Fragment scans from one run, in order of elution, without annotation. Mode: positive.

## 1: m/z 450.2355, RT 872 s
107.0826 / 2.6
354.2730 / 2.3
389.1762 / 10.2
397.2393 / 2.9
415.2399 / 6.2
433.2105 / 100.0
434.2155 / 14.3
435.2193 / 5.5
448.2742 / 5.4

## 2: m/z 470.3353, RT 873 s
95.0854 / 35.5
120.0731 / 26.9
121.0507 / 33.0
251.1041 / 28.4
261.1472 / 32.0
297.1726 / 27.9
301.1457 / 47.7
304.1248 / 60.4
325.1320 / 33.5
327.2077 / 37.5
333.0830 / 26.9
354.1692 / 32.0
359.0331 / 33.0
361.2177 / 36.0
397.1996 / 32.0
397.3210 / 56.8
398.3005 / 43.1
400.2094 / 31.0
427.2175 / 29.9
430.2849 / 51.2
433.2756 / 29.9
437.2373 / 27.9
440.3047 / 29.9
451.2218 / 36.5
453.3466 / 32.5
455.2446 / 33.0
468.1858 / 63.5
468.2904 / 100.0

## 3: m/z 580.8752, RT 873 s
106.0564 / 39.7
136.0344 / 26.0
263.1124 / 26.0
271.2052 / 89.0
272.2120 / 66.7
273.1260 / 33.8
324.1441 / 28.3
331.1906 / 30.6
333.1847 / 35.2
339.2444 / 26.5
341.1850 / 28.8
353.2240 / 34.7
354.2840 / 29.7
372.2803 / 28.8
383.2386 / 28.3
385.2558 / 32.0
416.3324 / 87.7
437.2001 / 28.8
469.2737 / 32.9
532.2293 / 28.3
561.2930 / 29.2
562.3196 / 61.6
563.3134 / 39.7
564.2836 / 30.6
566.2377 / 26.5
578.3854 / 85.9
578.5656 / 27.9
579.3342 / 100.0

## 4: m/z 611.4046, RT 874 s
105.0726 / 17.7
110.0747 / 12.3
277.1784 / 17.4
281.1043 / 38.6
283.1870 / 11.1
289.1953 / 28.8
312.2365 / 11.8
314.0889 / 92.9
315.0800 / 17.8
316.0754 / 13.7
321.1890 / 12.3
327.1882 / 12.2
333.2421 / 19.4
353.2175 / 17.4
359.2408 / 15.7
371.2412 / 10.7
397.2620 / 15.6
413.3197 / 20.1
415.3214 / 100.0
416.3320 / 28.7
421.2920 / 13.7
431.2753 / 22.7
453.2886 / 10.7
529.3132 / 13.3
591.3231 / 18.4
592.3025 / 16.2
593.3142 / 12.0
609.3304 / 52.1

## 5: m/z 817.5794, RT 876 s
294.2281 / 5.0
319.2512 / 5.5
342.1644 / 5.8
353.2386 / 5.3
354.2501 / 11.8
355.2632 / 49.4
356.2670 / 28.2
368.1943 / 5.5
373.2773 / 100.0
374.2823 / 28.1
375.2782 / 11.7
377.1163 / 5.1
391.2862 / 10.5
392.3179 / 5.2
408.3069 / 14.9
409.3172 / 16.5
410.2228 / 5.1
411.1857 / 8.1
412.3069 / 9.9
413.1947 / 6.8
415.1305 / 5.3
424.3123 / 8.8
425.3297 / 5.9
504.1723 / 4.7
510.0453 / 5.1
782.5816 / 6.0
800.5600 / 6.4
802.5860 / 7.0

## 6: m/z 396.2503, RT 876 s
91.0478 / 32.5
98.0935 / 46.6
101.0611 / 30.7
105.0752 / 66.9
111.0909 / 27.0
116.0628 / 25.1
142.1294 / 29.4
266.0898 / 29.4
267.1051 / 28.2
276.1511 / 25.1
308.0217 / 27.6
316.1244 / 27.0
321.1501 / 53.4
335.2462 / 34.4
338.0916 / 31.9
350.1571 / 36.8
352.1700 / 26.4
358.2656 / 45.4
362.1158 / 33.7
362.2382 / 31.9
369.1710 / 44.2
376.2874 / 28.8
377.1401 / 44.2
378.1396 / 53.4
379.1812 / 100.0
384.2137 / 41.7
394.0766 / 25.8
394.3205 / 85.3

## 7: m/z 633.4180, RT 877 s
95.0787 / 70.5
121.0939 / 45.4
133.0873 / 71.1
265.1532 / 71.7
283.1849 / 52.1
289.2078 / 62.6
299.1885 / 54.6
307.1605 / 48.4
309.2024 / 57.0
329.7310 / 58.3
331.2043 / 50.3
349.2114 / 46.6
351.2239 / 84.6
353.2242 / 69.9
371.2265 / 77.9
375.2360 / 48.4
377.2493 / 54.0
397.2267 / 83.4
405.2210 / 47.2
417.1715 / 51.5
421.2810 / 100.0
429.2627 / 73.6
459.2718 / 54.0
461.7830 / 53.4
520.3215 / 48.4
614.3675 / 58.9
630.3054 / 46.6
631.2983 / 93.9

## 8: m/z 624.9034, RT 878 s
95.0847 / 34.0
265.1560 / 36.6
276.0950 / 28.6
281.1074 / 32.4
291.1785 / 27.7
294.1288 / 26.1
296.0941 / 30.3
299.1722 / 32.8
317.1840 / 29.8
348.1214 / 26.5
353.2109 / 31.5
362.1297 / 31.1
385.2170 / 27.3
396.2634 / 26.5
397.1711 / 42.9
406.2571 / 29.0
411.2486 / 33.2
426.3069 / 29.4
427.3277 / 34.0
431.2600 / 31.9
458.2000 / 37.0
592.3019 / 28.6
606.2844 / 53.8
607.3866 / 39.5
608.3447 / 27.7
622.2390 / 44.1
622.4310 / 50.4
623.2819 / 100.0

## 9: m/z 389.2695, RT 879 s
101.0624 / 8.6
103.0637 / 7.9
117.0735 / 7.5
119.0778 / 7.9
271.1670 / 11.3
277.0541 / 9.1
277.2150 / 16.4
291.1971 / 9.9
297.1558 / 8.0
299.2029 / 9.8
307.2306 / 11.5
309.1865 / 7.5
310.1620 / 8.2
317.2134 / 7.9
319.2425 / 12.0
335.2249 / 15.2
337.2446 / 8.1
339.1629 / 7.4
341.1992 / 8.3
353.2444 / 100.0
354.2511 / 22.5
355.2672 / 39.3
370.1571 / 10.6
371.2631 / 51.3
372.2639 / 8.8
373.2521 / 15.5
387.1394 / 12.6
387.2476 / 21.5

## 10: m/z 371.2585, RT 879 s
103.0474 / 9.0
105.0678 / 16.0
121.0694 / 11.9
270.1278 / 13.6
284.1159 / 13.4
293.2201 / 14.3
296.1174 / 12.4
301.2036 / 13.6
309.1747 / 8.7
314.1246 / 10.7
317.1852 / 18.5
320.1526 / 13.4
326.1823 / 10.7
333.2026 / 12.4
335.2405 / 13.9
337.2599 / 16.8
339.2087 / 11.6
343.1655 / 16.0
351.2116 / 13.4
352.0715 / 9.2
352.1783 / 9.0
353.1340 / 9.9
353.2488 / 86.0
354.2611 / 15.6
355.2590 / 85.2
356.1161 / 8.8
356.2542 / 14.8
369.2272 / 100.0

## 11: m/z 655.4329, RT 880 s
121.1047 / 50.2
133.0876 / 92.1
139.1140 / 61.9
265.1767 / 54.0
289.2074 / 50.2
309.1713 / 57.2
311.2315 / 54.5
333.2301 / 83.1
349.2056 / 42.8
351.2233 / 51.3
354.2232 / 41.3
355.2578 / 43.9
369.2332 / 46.5
397.2001 / 42.8
403.2841 / 72.0
412.2894 / 45.5
415.2407 / 40.2
421.2784 / 41.3
423.2725 / 44.5
438.3104 / 38.1
441.2820 / 43.9
444.2281 / 39.7
459.2928 / 45.0
526.3409 / 38.1
553.3337 / 46.0
637.3148 / 56.1
652.4196 / 50.2
653.3640 / 100.0

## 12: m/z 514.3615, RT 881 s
107.0839 / 46.0
108.0476 / 31.5
119.0825 / 24.1
260.1674 / 22.0
283.1727 / 52.3
300.1252 / 22.8
302.1409 / 28.6
307.0896 / 23.7
309.1410 / 25.3
311.1479 / 22.4
323.2002 / 29.5
324.1469 / 24.5
327.0306 / 22.0
341.2270 / 70.1
343.1594 / 27.0
361.1844 / 22.8
369.1964 / 22.8
381.2466 / 59.8
399.1504 / 22.4
422.2882 / 25.7
429.2054 / 24.1
430.1860 / 32.8
481.2864 / 25.7
494.1908 / 24.1
496.2554 / 41.5
497.3083 / 22.8
512.2526 / 92.1
514.3626 / 100.0

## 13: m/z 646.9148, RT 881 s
105.0701 / 46.9
302.1977 / 26.8
303.2043 / 32.6
304.0869 / 31.7
309.1853 / 29.9
321.1204 / 31.3
324.1745 / 28.6
343.1256 / 30.8
347.1729 / 32.2
350.2013 / 53.6
351.2087 / 92.4
373.2861 / 26.3
387.1558 / 30.8
388.1998 / 34.4
397.0722 / 27.2
403.2493 / 29.9
422.2240 / 31.3
477.2778 / 33.5
609.4067 / 29.0
611.4022 / 50.5
612.2153 / 28.1
614.2604 / 36.2
627.2260 / 40.6
629.4562 / 30.4
630.2816 / 26.3
631.4247 / 26.3
644.3488 / 84.0
645.3478 / 100.0

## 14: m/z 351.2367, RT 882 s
97.0204 / 14.5
101.0557 / 38.4
105.0729 / 61.0
107.0796 / 27.1
108.0427 / 14.5
144.0795 / 23.2
260.1526 / 17.7
261.1672 / 46.8
265.0669 / 14.8
276.2077 / 24.5
277.1823 / 25.2
278.0735 / 21.9
290.2907 / 23.2
294.1157 / 28.1
294.2320 / 21.9
299.1747 / 18.1
305.1399 / 15.2
306.1429 / 24.5
307.1488 / 21.6
313.1996 / 26.8
317.2265 / 22.9
331.1955 / 42.3
332.1343 / 14.8
332.2417 / 100.0
333.2321 / 24.5
335.1985 / 18.4
343.6827 / 18.7
349.2034 / 44.8

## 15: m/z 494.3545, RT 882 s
98.0954 / 39.2
105.0729 / 65.7
120.0902 / 32.9
277.2062 / 32.9
281.1049 / 27.9
315.2155 / 31.9
321.1746 / 44.6
342.2038 / 29.4
348.2098 / 35.8
349.1338 / 28.4
357.2748 / 45.1
361.1895 / 32.4
363.2299 / 29.4
371.2403 / 27.9
380.3280 / 39.7
420.3249 / 30.9
430.1833 / 34.3
432.2220 / 31.4
440.3377 / 55.4
441.3083 / 38.7
458.3354 / 58.8
459.3012 / 32.4
462.3109 / 29.4
464.2289 / 40.2
475.2833 / 39.2
476.3610 / 63.7
477.3426 / 29.4
492.2870 / 100.0

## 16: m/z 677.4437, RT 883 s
99.0365 / 10.2
121.1081 / 11.7
287.2005 / 8.7
289.2042 / 11.4
309.1973 / 10.0
319.1671 / 10.5
325.1653 / 11.5
333.2276 / 13.9
349.1930 / 20.9
351.2180 / 100.0
352.2340 / 23.5
353.2201 / 12.3
367.1827 / 9.4
371.2564 / 13.0
397.2738 / 11.0
421.2492 / 12.2
441.2857 / 8.8
447.2901 / 17.6
509.3452 / 11.7
551.3356 / 9.3
607.3940 / 9.1
635.3934 / 9.6
638.3116 / 8.4
640.2733 / 9.7
659.3269 / 11.5
660.3618 / 8.8
663.4726 / 12.8
675.3661 / 21.1

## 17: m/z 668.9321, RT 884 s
100.0833 / 7.3
145.0919 / 10.0
265.1542 / 10.4
289.1855 / 10.2
302.0724 / 7.8
308.1801 / 9.2
309.1290 / 7.4
333.1620 / 8.0
351.2196 / 10.7
354.1513 / 7.9
355.2223 / 10.6
360.1343 / 8.3
369.2108 / 7.6
397.3350 / 7.9
401.2852 / 8.6
405.1417 / 7.9
411.1770 / 7.2
412.3194 / 8.6
425.2001 / 8.3
431.1708 / 7.3
437.2066 / 7.6
458.2733 / 7.7
504.3264 / 7.3
513.1872 / 9.9
534.4011 / 7.4
638.3185 / 11.0
666.4265 / 100.0
667.4252 / 64.4

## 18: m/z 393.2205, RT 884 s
103.0561 / 3.0
105.0663 / 3.9
269.1783 / 3.1
270.2530 / 4.0
271.1300 / 6.0
271.2416 / 6.1
277.2179 / 9.9
279.1060 / 3.8
286.1048 / 3.4
287.2030 / 3.1
291.2030 / 3.4
293.1922 / 4.4
300.1547 / 3.4
303.1335 / 3.8
311.2103 / 3.2
319.1671 / 4.0
320.1875 / 3.5
321.1221 / 3.8
323.1245 / 5.4
337.1447 / 13.7
338.1538 / 5.3
341.1841 / 3.9
361.2324 / 3.4
374.1862 / 3.6
376.1563 / 3.2
378.1547 / 3.1
391.2196 / 5.7
393.2192 / 100.0

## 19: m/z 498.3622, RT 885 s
98.0929 / 13.3
109.0338 / 16.1
260.0848 / 9.8
267.1005 / 9.8
269.0991 / 10.5
279.2187 / 11.7
291.1074 / 11.3
318.1687 / 10.3
327.1391 / 14.8
347.1812 / 11.0
353.1491 / 11.5
354.1649 / 10.8
355.2632 / 12.2
363.1332 / 10.5
367.2038 / 12.7
369.2088 / 11.3
380.3411 / 100.0
381.3486 / 25.5
382.3501 / 18.0
386.1717 / 11.3
398.3243 / 10.3
409.2189 / 10.6
452.2505 / 11.2
465.2205 / 14.3
478.2856 / 10.6
479.1642 / 13.8
481.3264 / 12.0
496.2953 / 35.9

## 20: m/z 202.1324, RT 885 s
99.0725 / 22.3
104.0535 / 19.8
105.0711 / 20.3
109.0781 / 22.8
112.1208 / 17.3
115.0575 / 100.0
116.0561 / 22.3
117.0667 / 57.4
118.0666 / 25.9
120.0526 / 19.3
122.0991 / 19.3
126.9447 / 7.1
142.0683 / 23.9
143.0903 / 19.3
144.0931 / 40.6
169.0896 / 3.0
185.0959 / 17.8
186.8055 / 30.0
187.0999 / 11.7

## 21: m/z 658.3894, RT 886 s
98.0618 / 0.6
136.0635 / 13.2
137.0674 / 1.5
276.1267 / 0.6
279.0605 / 0.7
295.2256 / 1.0
319.2378 / 1.9
335.2095 / 0.9
337.2530 / 2.1
338.2560 / 1.2
351.2130 / 1.4
352.2439 / 0.7
355.1438 / 0.9
355.2726 / 1.2
467.3318 / 0.6
469.3039 / 2.3
470.3064 / 1.5
487.3200 / 2.1
488.3197 / 1.5
505.3119 / 0.7
622.3237 / 0.7
626.2598 / 0.7
639.3448 / 0.6
640.3578 / 1.0
641.3503 / 0.8
655.3860 / 1.0
656.3741 / 1.9
658.3882 / 100.0

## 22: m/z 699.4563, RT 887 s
133.0832 / 45.1
136.0954 / 34.2
287.1818 / 42.4
303.1202 / 40.8
308.1510 / 52.2
315.1739 / 46.7
326.1546 / 69.0
330.1320 / 35.3
341.2352 / 62.0
342.1907 / 35.9
351.7273 / 51.1
354.2514 / 51.7
360.1348 / 39.7
365.1686 / 37.0
369.2192 / 53.3
371.2282 / 100.0
372.2514 / 44.0
374.7628 / 35.9
383.1227 / 38.0
408.2791 / 42.9
409.2858 / 44.0
421.3061 / 36.4
425.1924 / 57.6
583.3239 / 36.4
682.3806 / 35.3
685.3534 / 34.2
697.2257 / 70.1
697.3381 / 92.4

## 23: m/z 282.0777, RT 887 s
91.0502 / 8.0
94.0640 / 4.9
95.0228 / 9.1
102.0521 / 10.3
103.0495 / 7.7
105.0641 / 8.0
107.0815 / 8.7
109.0247 / 32.8
116.0487 / 18.0
117.0533 / 14.3
126.0545 / 7.5
129.0600 / 14.3
130.0712 / 34.9
140.0745 / 10.5
141.0931 / 9.8
146.0735 / 10.3
174.1061 / 8.9
175.0670 / 6.6
181.0762 / 8.7
243.0914 / 12.2
253.2209 / 7.7
254.0985 / 8.9
263.1277 / 21.5
266.1611 / 9.8
267.0924 / 5.6
272.1429 / 6.3
280.2029 / 10.5
282.0816 / 100.0

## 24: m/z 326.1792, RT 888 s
91.0493 / 6.5
96.0865 / 3.0
105.0644 / 9.0
106.0703 / 2.8
118.1497 / 2.9
121.0573 / 4.8
122.0499 / 2.9
130.0664 / 3.2
143.0739 / 2.7
156.0914 / 2.7
253.1546 / 3.3
263.1889 / 3.1
265.1763 / 2.6
266.1281 / 3.2
272.1782 / 3.1
273.1782 / 6.5
275.2002 / 10.6
277.0424 / 2.9
280.1556 / 5.7
291.2144 / 3.9
297.0295 / 2.7
306.0680 / 3.2
308.1572 / 10.1
309.1828 / 6.3
310.2101 / 4.1
311.1256 / 6.5
324.1593 / 3.9
326.1783 / 100.0

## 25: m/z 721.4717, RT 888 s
91.0602 / 47.6
99.0384 / 54.3
273.2125 / 39.9
289.1835 / 50.5
299.1554 / 33.7
309.2090 / 66.8
318.1593 / 36.5
323.2274 / 42.3
326.2426 / 34.6
328.0635 / 36.5
340.2425 / 39.9
341.2480 / 100.0
345.1406 / 37.0
356.2015 / 39.4
359.2650 / 45.2
363.2193 / 35.6
369.2399 / 35.1
377.2422 / 45.7
377.4111 / 33.2
383.1650 / 51.9
387.2466 / 35.1
410.2994 / 47.6
412.2944 / 49.5
417.2372 / 41.3
418.2626 / 59.1
513.2344 / 33.7
690.4031 / 34.1
719.3798 / 71.1

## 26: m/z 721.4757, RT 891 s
287.0867 / 47.3
307.1429 / 53.4
309.2073 / 47.3
311.2243 / 80.9
312.1118 / 44.3
312.1882 / 48.1
315.1803 / 56.5
325.2108 / 82.5
329.2167 / 46.6
333.1736 / 58.0
341.2555 / 100.0
349.1822 / 48.1
351.2208 / 66.4
353.1703 / 45.8
359.2526 / 90.8
375.1259 / 45.0
393.2208 / 50.4
395.2110 / 56.5
396.2158 / 46.6
412.3010 / 52.7
415.1785 / 42.8
417.1820 / 42.8
428.1990 / 61.8
432.2969 / 48.8
455.2169 / 45.8
459.2821 / 44.3
706.3049 / 57.2
719.3864 / 86.2

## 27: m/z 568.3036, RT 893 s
99.0439 / 100.0
100.0454 / 16.8
103.0515 / 5.8
259.1305 / 5.7
273.1350 / 5.1
291.2404 / 10.4
294.2050 / 8.7
308.1967 / 5.0
322.1337 / 5.7
344.2039 / 5.0
347.1723 / 34.0
348.1628 / 5.9
350.2139 / 7.0
355.2620 / 8.0
356.2088 / 5.2
357.0528 / 5.7
359.1625 / 7.0
365.1756 / 5.4
373.2649 / 5.1
396.3235 / 5.8
445.2271 / 7.6
517.3253 / 5.0
548.3157 / 8.1
548.4813 / 5.5
551.2889 / 11.6
552.3071 / 7.1
565.3661 / 5.7
566.3521 / 21.9

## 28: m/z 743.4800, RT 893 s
305.1720 / 32.3
315.1824 / 34.9
326.1434 / 31.2
348.1509 / 33.3
349.1909 / 100.0
351.2313 / 99.0
353.1901 / 53.7
365.1535 / 38.5
367.2201 / 51.6
371.1369 / 38.5
371.2310 / 35.9
373.1588 / 31.8
374.1824 / 36.5
376.0954 / 43.2
377.2577 / 59.9
382.1483 / 38.5
388.2074 / 44.8
399.3342 / 38.0
412.2950 / 41.1
416.1575 / 30.7
416.3538 / 38.5
424.2325 / 30.7
506.2044 / 31.8
514.2190 / 31.8
542.1418 / 35.4
562.9007 / 30.7
684.3784 / 30.7
741.4215 / 50.0

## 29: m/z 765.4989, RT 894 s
193.0873 / 62.9
277.1967 / 53.6
334.2261 / 62.9
345.2189 / 73.2
350.1990 / 69.1
351.2131 / 66.0
352.0963 / 53.6
369.2209 / 75.3
373.2033 / 60.8
376.2191 / 83.5
393.2386 / 84.6
406.2487 / 61.8
416.2502 / 54.7
417.2345 / 73.2
419.2554 / 89.7
421.2726 / 66.0
424.1726 / 62.9
425.1475 / 66.0
440.1425 / 86.6
457.1974 / 54.7
465.2877 / 59.8
479.1790 / 89.7
550.3087 / 71.1
574.1967 / 56.7
692.4395 / 80.4
746.3250 / 100.0
762.4122 / 68.0
763.3954 / 64.9

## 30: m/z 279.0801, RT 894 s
98.0137 / 3.5
106.0539 / 3.3
107.0482 / 7.5
116.0459 / 2.9
123.0707 / 3.5
128.0433 / 3.0
130.0718 / 2.7
142.0970 / 4.4
146.0688 / 5.5
164.0502 / 3.1
178.0492 / 3.0
179.0841 / 3.0
182.0989 / 2.7
195.1638 / 3.0
205.0817 / 4.2
243.1259 / 3.8
251.0789 / 30.8
252.0903 / 11.9
261.0750 / 17.7
262.0912 / 3.7
263.1257 / 3.0
264.1966 / 2.9
265.0536 / 2.8
265.2495 / 2.6
266.1246 / 3.7
267.1314 / 2.3
277.2024 / 6.6
279.0809 / 100.0

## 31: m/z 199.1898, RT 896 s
89.0373 / 20.7
94.0683 / 24.4
95.0680 / 22.1
98.0614 / 48.4
100.1098 / 57.1
115.0569 / 18.4
117.1053 / 100.0
118.0977 / 6.9
120.1042 / 12.0
123.0680 / 16.1
129.8672 / 6.5
130.0561 / 15.2
181.0658 / 12.0

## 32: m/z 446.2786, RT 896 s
91.0528 / 1.6
105.0631 / 1.4
119.0330 / 2.3
136.0635 / 10.6
274.1873 / 2.0
287.1078 / 1.6
288.1348 / 1.6
289.1110 / 2.0
293.2031 / 2.9
299.1445 / 2.6
313.1443 / 1.6
320.1354 / 1.6
322.1999 / 1.6
340.1712 / 1.9
349.1898 / 1.5
365.1889 / 1.5
381.0922 / 1.7
381.3430 / 1.8
387.0743 / 2.0
399.0998 / 2.2
399.3137 / 1.6
411.2018 / 2.4
426.2887 / 3.0
428.2668 / 8.7
429.2759 / 2.5
443.2503 / 1.5
444.2914 / 7.7
446.2764 / 100.0

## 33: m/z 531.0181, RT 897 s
108.0432 / 35.6
263.1603 / 29.3
315.1737 / 51.4
323.1111 / 30.6
344.1565 / 34.2
355.2285 / 36.1
362.1103 / 28.8
371.2281 / 35.6
375.2344 / 32.0
406.2611 / 26.6
407.1674 / 39.7
412.0652 / 28.8
415.2409 / 37.8
417.2041 / 28.8
425.1443 / 30.2
432.1616 / 27.0
452.2198 / 26.6
460.2721 / 30.2
469.1602 / 43.3
471.1699 / 35.1
493.2520 / 29.7
497.2652 / 27.9
513.2798 / 66.7
515.2332 / 40.1
516.2691 / 32.9
528.1648 / 37.4
528.3577 / 69.4
529.3004 / 100.0

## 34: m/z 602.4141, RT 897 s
97.0609 / 7.3
258.1010 / 7.2
277.1987 / 7.7
290.1493 / 7.6
291.2434 / 11.8
298.1454 / 10.1
299.2333 / 8.2
301.1391 / 12.3
309.0980 / 8.3
313.1031 / 9.0
344.0967 / 7.2
357.1581 / 12.9
364.2036 / 9.9
371.2420 / 43.9
375.1045 / 9.9
375.1844 / 8.5
380.3223 / 10.5
395.1445 / 9.0
397.0682 / 9.0
408.1277 / 9.6
411.2668 / 14.7
429.2480 / 11.4
430.2570 / 9.6
469.3190 / 8.7
486.1479 / 7.8
599.3533 / 9.3
600.3171 / 17.5
602.4146 / 100.0

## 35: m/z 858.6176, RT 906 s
366.2834 / 2.4
383.2881 / 7.1
384.3064 / 4.4
401.2958 / 4.9
420.2493 / 2.9
436.2177 / 2.3
437.2763 / 5.7
438.2521 / 2.2
452.3380 / 78.5
453.3435 / 100.0
454.3429 / 34.5
455.1938 / 2.3
455.3510 / 8.5

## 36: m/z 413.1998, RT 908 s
95.0874 / 7.1
99.1282 / 7.6
103.0664 / 8.2
107.0844 / 8.7
130.0678 / 100.0
131.0638 / 7.2
133.1080 / 5.6
144.1251 / 5.5
273.1682 / 5.1
275.1879 / 6.7
284.1361 / 12.3
287.0983 / 5.7
296.1351 / 20.2
297.1168 / 5.7
297.2213 / 8.0
331.1783 / 7.6
339.1964 / 8.0
353.1962 / 14.6
356.2531 / 6.3
360.2127 / 6.1
368.1744 / 9.0
375.2426 / 5.8
393.1123 / 6.5
394.2113 / 7.6
397.3206 / 10.2
407.2475 / 5.4
411.1405 / 8.0
411.2566 / 9.4

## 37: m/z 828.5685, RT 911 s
271.1713 / 3.4
307.2417 / 8.8
317.2292 / 2.4
325.2503 / 2.4
335.2390 / 16.0
351.2291 / 2.1
353.2500 / 66.7
354.2567 / 13.9
369.2472 / 5.8
370.2472 / 4.7
371.2580 / 26.0
372.2642 / 5.3
389.2732 / 27.6
390.2761 / 6.1
407.2838 / 100.0
408.2870 / 23.5
409.2820 / 2.2
422.2954 / 17.3
423.2995 / 10.0
424.3088 / 69.2
425.3115 / 15.2
813.5560 / 8.0
814.5578 / 3.6

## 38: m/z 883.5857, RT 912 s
307.2504 / 32.9
335.1398 / 25.2
335.2398 / 19.3
353.2486 / 100.0
354.2499 / 34.9
355.2640 / 23.6
371.2709 / 47.5
372.2559 / 20.9
389.2774 / 82.4
391.2755 / 23.9
407.2792 / 64.5
408.2799 / 66.1
410.2820 / 18.9
424.3058 / 90.4
425.3068 / 88.4
426.3095 / 21.3
427.2502 / 35.2
429.2737 / 43.8
478.2552 / 19.6
479.2502 / 57.1
480.3266 / 52.5
482.4258 / 19.6
535.2670 / 22.3
813.5527 / 22.3
814.5497 / 33.5
830.5969 / 65.4
831.5726 / 62.8
833.5491 / 37.2

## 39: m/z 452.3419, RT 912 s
98.0725 / 37.1
111.0457 / 36.5
260.1078 / 41.9
281.1145 / 32.3
291.1841 / 52.7
298.0963 / 55.7
313.1594 / 46.7
317.1600 / 40.1
320.1280 / 80.2
326.1176 / 35.9
329.1895 / 45.5
335.2481 / 40.7
345.1901 / 33.5
347.2077 / 35.9
353.2505 / 76.6
373.2750 / 42.5
378.2466 / 29.9
381.3087 / 48.5
390.1681 / 29.9
399.3381 / 48.5
400.1906 / 31.7
403.2176 / 37.7
419.2513 / 44.3
434.2352 / 66.5
435.2143 / 40.1
436.2339 / 43.7
437.3310 / 38.9
450.3292 / 100.0

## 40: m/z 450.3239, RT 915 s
95.0845 / 45.1
107.0657 / 35.8
111.0635 / 31.5
279.2282 / 32.7
280.1192 / 42.0
286.1174 / 46.3
302.1703 / 55.0
316.2087 / 31.5
319.1032 / 31.5
320.2060 / 38.9
329.1723 / 38.9
331.1431 / 53.7
336.2984 / 31.5
340.2056 / 35.8
353.2527 / 66.7
355.2591 / 35.2
363.2030 / 30.9
390.1086 / 31.5
394.2545 / 50.6
399.2288 / 35.2
403.2373 / 40.1
407.2362 / 36.4
412.2879 / 50.6
431.3089 / 38.3
432.2633 / 44.5
433.1628 / 36.4
434.3098 / 55.0
448.2914 / 100.0

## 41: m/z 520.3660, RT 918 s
105.0626 / 4.4
265.1421 / 8.1
273.0809 / 4.7
284.1079 / 5.5
291.2543 / 4.7
303.1328 / 5.7
304.1045 / 4.2
305.2119 / 4.5
317.1689 / 6.2
326.0663 / 4.3
331.2151 / 8.9
370.2465 / 4.6
371.2191 / 6.4
393.1629 / 5.8
420.2028 / 4.6
429.2289 / 4.4
449.2086 / 4.5
462.2620 / 17.7
463.2564 / 12.3
488.2948 / 5.2
489.2368 / 4.5
490.1150 / 4.2
502.3064 / 12.0
503.3480 / 6.0
504.3554 / 4.5
505.2838 / 4.3
518.3186 / 75.4
520.3633 / 100.0

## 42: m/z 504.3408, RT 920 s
91.0465 / 7.1
94.0648 / 7.1
105.0677 / 6.7
106.0686 / 17.4
107.0686 / 8.4
117.0637 / 10.1
118.0682 / 43.9
119.0656 / 7.9
130.0678 / 7.5
132.0801 / 66.0
134.1007 / 10.1
144.0787 / 14.3
145.0950 / 7.5
174.1339 / 37.8
299.1555 / 7.7
301.1787 / 7.3
331.2198 / 100.0
332.2153 / 30.8
339.1844 / 6.6
353.2320 / 7.1
369.2095 / 8.0
371.2469 / 9.0
430.3137 / 17.4
431.3006 / 15.3
448.3272 / 9.0
449.3120 / 13.0
488.2777 / 7.3
502.3125 / 14.5

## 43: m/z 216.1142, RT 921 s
90.0423 / 3.8
91.0462 / 5.0
95.0836 / 5.7
96.0493 / 23.4
97.0552 / 4.7
98.0266 / 5.6
104.0020 / 100.0
105.0721 / 9.5
105.9439 / 2.4
105.9979 / 15.6
106.0519 / 9.7
107.0353 / 5.4
109.0829 / 2.5
110.0610 / 2.1
111.1156 / 6.7
113.1241 / 3.9
115.0407 / 3.8
132.0411 / 13.0
146.0331 / 5.2
159.0958 / 6.7
174.0564 / 3.3
176.0575 / 15.0

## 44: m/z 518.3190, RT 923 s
106.0672 / 3.2
132.0857 / 4.8
174.1245 / 3.5
265.1341 / 11.0
275.1626 / 3.4
277.1357 / 4.3
289.1296 / 3.9
301.1673 / 4.6
315.1762 / 5.7
321.1934 / 3.9
331.2186 / 7.8
337.1273 / 3.5
347.2026 / 6.0
355.2233 / 4.7
369.2519 / 2.9
432.2501 / 4.9
447.2224 / 3.4
462.2563 / 30.1
463.2474 / 11.0
464.2872 / 5.7
486.2316 / 3.0
487.2439 / 3.4
488.2697 / 3.7
501.2614 / 3.6
502.3176 / 10.5
503.3165 / 3.7
516.3043 / 14.9
518.3245 / 100.0

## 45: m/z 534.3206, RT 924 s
279.1434 / 30.3
281.1493 / 25.7
282.1812 / 23.6
289.1369 / 47.5
295.2146 / 25.7
301.1748 / 35.0
308.1563 / 24.5
313.1740 / 30.0
315.1753 / 36.2
327.2776 / 26.2
331.2119 / 65.3
345.1692 / 24.8
347.1918 / 29.7
357.2052 / 25.9
360.1863 / 44.3
362.1548 / 25.4
376.2002 / 25.4
377.2212 / 25.4
392.1774 / 25.9
450.2567 / 29.7
476.2619 / 33.2
477.2774 / 30.9
478.2583 / 93.9
479.2495 / 40.2
504.2681 / 24.2
505.2577 / 44.0
518.3067 / 37.0
532.2948 / 100.0

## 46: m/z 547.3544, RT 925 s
109.0871 / 33.5
134.0751 / 20.4
242.1190 / 21.2
277.1894 / 26.5
284.1445 / 22.9
286.1415 / 28.6
301.1666 / 22.9
303.1746 / 24.9
323.1529 / 33.5
331.1806 / 31.0
332.1251 / 34.7
343.2082 / 25.3
370.1506 / 29.4
371.2520 / 20.8
391.1675 / 21.2
398.3447 / 30.2
399.3165 / 36.7
441.2450 / 24.1
447.1527 / 20.8
479.2566 / 21.2
489.2177 / 29.8
504.2961 / 24.5
528.2845 / 35.1
531.1926 / 24.5
531.3618 / 47.8
534.2798 / 25.3
544.3729 / 58.4
545.3299 / 100.0

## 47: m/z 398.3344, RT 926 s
95.0868 / 4.0
98.0936 / 22.6
105.0725 / 14.2
107.0828 / 8.7
111.0828 / 8.3
274.0883 / 4.2
281.0744 / 4.4
283.2548 / 5.4
309.2505 / 19.1
316.1284 / 5.2
320.1465 / 5.2
325.1736 / 4.7
327.2713 / 100.0
328.2747 / 22.6
329.2779 / 10.1
345.2775 / 83.6
346.2875 / 5.7
353.2038 / 6.3
360.2629 / 5.2
361.1563 / 4.6
362.1091 / 5.5
363.3125 / 7.3
365.2994 / 7.9
379.2256 / 4.8
381.2949 / 4.3
384.2037 / 5.6
396.2109 / 6.1
396.3302 / 9.2

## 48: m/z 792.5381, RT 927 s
135.0777 / 12.8
318.2004 / 13.8
342.1282 / 11.9
345.1973 / 25.2
349.1898 / 15.3
353.2227 / 18.5
354.2264 / 15.6
355.2590 / 14.8
360.2322 / 22.7
385.2658 / 17.5
387.2067 / 14.3
394.1575 / 12.1
397.0659 / 12.1
399.1868 / 12.6
402.2270 / 12.1
432.2982 / 14.3
448.3104 / 36.1
462.3080 / 14.8
463.2681 / 22.0
464.2113 / 14.3
465.3392 / 19.3
467.2025 / 12.8
470.3947 / 19.3
484.2296 / 12.6
663.3093 / 12.8
757.5219 / 26.9
758.4930 / 20.7
792.5320 / 100.0

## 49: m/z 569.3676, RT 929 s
95.0471 / 39.9
105.0648 / 35.8
106.0774 / 30.1
115.0974 / 50.9
275.1869 / 37.6
277.1743 / 49.1
292.1991 / 43.4
293.1255 / 42.8
307.1859 / 52.0
308.1640 / 38.7
335.1717 / 30.1
344.1924 / 30.1
353.2775 / 63.0
359.2061 / 42.8
363.0836 / 31.8
387.2357 / 31.8
404.3273 / 35.3
408.2133 / 35.3
435.1979 / 35.8
470.2821 / 31.2
490.3021 / 46.3
503.3100 / 42.8
537.3204 / 31.8
548.3613 / 56.7
553.2845 / 40.5
555.3607 / 30.6
566.2372 / 32.9
567.2641 / 100.0

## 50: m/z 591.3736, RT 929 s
101.0574 / 30.2
107.0823 / 28.4
277.1985 / 51.7
278.1212 / 31.5
284.1077 / 47.0
308.0919 / 27.2
311.1567 / 39.7
315.1479 / 43.1
333.1674 / 34.1
335.2174 / 37.5
339.2268 / 25.4
353.2093 / 24.6
365.2203 / 37.5
366.2217 / 25.9
371.2596 / 36.6
385.2510 / 31.5
393.1907 / 29.3
398.1975 / 29.3
398.3340 / 33.6
459.2698 / 25.0
515.3170 / 27.2
558.3552 / 24.6
572.3481 / 28.4
573.3779 / 40.5
574.2037 / 40.1
574.3784 / 27.6
576.3021 / 42.7
589.3275 / 100.0

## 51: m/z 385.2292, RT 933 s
311.1653 / 2.5
312.1604 / 2.4
325.1533 / 2.6
327.1792 / 3.0
328.1823 / 2.5
337.1815 / 4.0
338.1783 / 9.6
339.1789 / 10.5
340.1657 / 12.2
341.1927 / 4.3
353.1745 / 18.4
354.1776 / 23.9
355.1844 / 14.9
356.1868 / 3.5
369.1946 / 20.8
370.2053 / 100.0
371.2076 / 37.9
372.2211 / 7.5
385.2317 / 56.8

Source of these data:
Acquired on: micrOTOF-Q II
Study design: Marine bacterial isolates were grown in A1 liquid medium and extracted with ethyl acetate for molecular networking. The runs cover different isolates plus a medium control.
Preparation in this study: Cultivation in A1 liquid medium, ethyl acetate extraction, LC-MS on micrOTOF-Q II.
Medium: A1 liquid medium
Material: culture extract
Extract: ethyl acetate
Run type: medium control
Title: Dataset Creation from GNPS Molcular Networking - LOTE03
Repository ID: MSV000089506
